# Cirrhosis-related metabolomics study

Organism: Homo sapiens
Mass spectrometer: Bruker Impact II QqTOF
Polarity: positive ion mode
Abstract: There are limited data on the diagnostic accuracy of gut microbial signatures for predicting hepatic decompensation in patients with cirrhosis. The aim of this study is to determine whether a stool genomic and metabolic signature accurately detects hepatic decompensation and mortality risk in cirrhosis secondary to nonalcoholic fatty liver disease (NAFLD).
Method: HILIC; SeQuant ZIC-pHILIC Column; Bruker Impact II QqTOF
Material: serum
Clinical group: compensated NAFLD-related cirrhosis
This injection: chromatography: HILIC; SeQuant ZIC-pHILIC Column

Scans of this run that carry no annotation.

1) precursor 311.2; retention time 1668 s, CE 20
91.1 100
311.2 51

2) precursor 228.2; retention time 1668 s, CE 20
67.1 44
69.1 36
81.1 74
83.1 32
93.1 14
95.1 100
97.1 29
109.1 61
123.1 15
175.2 29
193.2 14

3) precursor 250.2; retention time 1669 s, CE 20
250.2 100

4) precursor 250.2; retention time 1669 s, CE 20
250.2 100

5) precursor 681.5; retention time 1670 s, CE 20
663.5 100
664.5 60

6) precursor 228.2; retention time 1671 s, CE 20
67.1 48
69.1 18
81.1 37
83.1 33
93.1 15
95.1 100
97.1 15
109.1 35
111.1 10
175.2 16
193.2 10

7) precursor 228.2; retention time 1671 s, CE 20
67.1 39
69.1 17
81.1 43
83.1 23
95.1 100
97.1 24
109.1 49
175.2 16
193.2 10
211.2 10

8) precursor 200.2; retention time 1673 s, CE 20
67.1 66
81.1 65
95.1 100

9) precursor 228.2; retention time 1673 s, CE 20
67.1 43
69.1 23
81.1 44
83.1 36
95.1 100
97.1 10
97.1 20
109.1 57
133.1 11
175.2 22
193.2 11

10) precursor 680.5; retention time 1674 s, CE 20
663.5 100
664.5 67

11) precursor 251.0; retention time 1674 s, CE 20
250.2 100

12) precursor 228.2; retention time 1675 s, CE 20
67.1 44
69.1 14
81.1 54
83.1 28
93.1 14
95.1 100
97.1 24
109.1 50
123.1 11
175.2 33
211.2 11

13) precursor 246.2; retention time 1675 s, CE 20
246.2 100

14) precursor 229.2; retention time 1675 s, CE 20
67.1 36
69.1 19
81.1 39
83.1 32
95.1 100
97.1 14
109.1 48
111.1 9
137.1 9
175.2 25
193.2 12

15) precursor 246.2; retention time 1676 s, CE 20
246.2 100

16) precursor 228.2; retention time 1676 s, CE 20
67.1 53
69.1 13
81.1 39
83.1 42
93.1 14
95.1 100
96.1 12
97.1 16
109.1 56
175.2 22
193.2 15

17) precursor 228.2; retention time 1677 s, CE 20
67.1 45
69.1 17
79.1 10
81.1 59
83.1 26
93.1 12
95.1 100
97.1 26
109.1 45
175.2 19
193.2 11

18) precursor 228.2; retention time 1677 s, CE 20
67.1 37
69.1 24
81.1 39
83.1 34
93.1 11
95.1 100
97.1 28
109.1 51
175.2 17

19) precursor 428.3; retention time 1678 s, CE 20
155.0 33
313.3 100
393.2 92

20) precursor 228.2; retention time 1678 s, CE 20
67.1 47
69.1 26
81.1 49
83.1 38
93.1 14
95.1 100
97.1 29
109.1 55
175.2 23
193.2 12

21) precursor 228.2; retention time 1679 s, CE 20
67.1 26
69.1 18
81.1 41
83.1 39
93.1 11
95.1 100
97.1 23
109.1 69
123.1 11
175.2 20
193.2 13

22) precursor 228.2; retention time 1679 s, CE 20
67.1 44
69.1 18
81.1 48
83.1 31
95.1 100
97.1 20
109.1 63
111.1 13
123.1 11
133.1 11
175.2 21
193.2 16

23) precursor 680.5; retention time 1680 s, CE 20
607.4 25
663.5 100
664.5 56

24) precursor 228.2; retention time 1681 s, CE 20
67.1 41
69.1 27
81.1 40
83.1 34
85.1 13
93.1 10
95.1 100
97.1 39
109.1 63
111.1 12
123.1 12
175.2 31
193.2 14

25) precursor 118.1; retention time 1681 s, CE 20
118.1 100

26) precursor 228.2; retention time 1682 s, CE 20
67.1 48
69.1 21
81.1 54
83.1 30
95.1 100
97.1 20
109.1 59
111.1 12
123.1 12
175.2 19

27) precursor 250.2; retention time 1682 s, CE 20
250.2 100

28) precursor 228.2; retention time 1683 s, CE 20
67.1 49
69.1 27
81.1 46
83.1 33
95.1 100
97.1 22
109.1 69
123.1 14
147.1 13
175.2 28
193.2 14

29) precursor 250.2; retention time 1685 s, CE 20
250.2 100

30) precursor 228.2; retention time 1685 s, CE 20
67.1 41
69.1 14
81.1 38
83.1 31
93.1 12
95.1 100
97.1 29
109.1 56
175.2 17
211.2 12

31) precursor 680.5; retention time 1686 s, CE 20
663.5 100
664.5 54

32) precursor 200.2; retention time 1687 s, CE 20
81.1 100
95.1 80

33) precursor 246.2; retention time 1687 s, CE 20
246.2 100

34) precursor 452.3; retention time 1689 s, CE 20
155.0 43
263.2 38
337.3 100
339.3 27
417.2 59
419.3 55

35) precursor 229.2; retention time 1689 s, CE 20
67.1 41
69.1 26
81.1 52
83.1 41
95.1 100
97.1 21
109.1 62
175.2 29

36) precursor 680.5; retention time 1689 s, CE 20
607.4 18
663.5 100
664.5 58

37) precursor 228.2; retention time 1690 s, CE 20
67.1 41
69.1 23
81.1 45
83.1 34
95.1 100
97.1 18
109.1 58
175.2 15
193.2 17

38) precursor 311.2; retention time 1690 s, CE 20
91.1 100
311.2 73

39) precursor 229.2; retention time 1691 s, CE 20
67.1 45
69.1 22
81.1 33
83.1 35
95.1 100
97.1 12
97.1 18
109.1 53
175.2 18
211.2 11

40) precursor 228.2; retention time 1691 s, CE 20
67.1 40
69.1 19
81.1 34
83.1 23
95.1 100
97.1 20
109.1 50
133.1 11
151.2 13
175.2 28
193.2 17

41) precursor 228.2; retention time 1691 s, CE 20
67.1 43
69.1 18
79.1 10
81.1 38
83.1 28
93.1 16
95.1 100
97.1 13
109.1 55
133.1 11
175.2 23
193.2 17

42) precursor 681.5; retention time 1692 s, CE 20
607.4 39
663.5 100
664.5 65

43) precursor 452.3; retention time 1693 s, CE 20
155.0 68
263.2 40
337.3 100
339.3 52
417.2 47
419.3 41

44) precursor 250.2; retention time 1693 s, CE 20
250.2 100

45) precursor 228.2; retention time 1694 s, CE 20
67.1 53
69.1 19
81.1 46
83.1 42
93.1 12
95.1 100
97.1 11
97.1 26
109.1 50
119.1 11
151.2 12
175.2 30
193.2 13

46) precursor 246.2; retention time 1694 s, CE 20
88.1 33
246.2 100

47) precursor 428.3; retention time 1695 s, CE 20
155.0 41
313.3 100
314.3 40
393.2 96

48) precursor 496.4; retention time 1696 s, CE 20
184.1 70
496.3 100

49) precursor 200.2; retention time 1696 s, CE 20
95.1 100

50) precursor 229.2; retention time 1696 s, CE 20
67.1 60
69.1 38
81.1 55
83.1 39
95.1 100
97.1 21
109.1 41
123.1 17
175.2 23

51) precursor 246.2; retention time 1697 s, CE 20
246.2 100

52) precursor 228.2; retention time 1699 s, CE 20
67.1 44
69.1 26
81.1 53
83.1 35
93.1 15
95.1 100
96.1 13
97.1 24
109.1 58
123.1 12
175.2 21
193.2 17

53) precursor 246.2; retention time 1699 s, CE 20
246.2 100

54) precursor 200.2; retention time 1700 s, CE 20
81.1 90
95.1 100

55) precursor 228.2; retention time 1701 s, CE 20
67.1 49
69.1 21
81.1 57
83.1 36
95.1 100
97.1 19
109.1 76
175.2 20

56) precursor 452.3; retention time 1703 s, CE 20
155.0 45
263.2 27
337.3 100
339.3 29
417.2 47
419.3 44

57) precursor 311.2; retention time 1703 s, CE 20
311.2 100

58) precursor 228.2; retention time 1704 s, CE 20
67.1 20
69.1 12
81.1 33
83.1 31
95.1 100
97.1 13
109.1 42
175.2 14

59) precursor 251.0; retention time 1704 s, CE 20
224.0 100

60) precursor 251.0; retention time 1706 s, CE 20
250.2 100
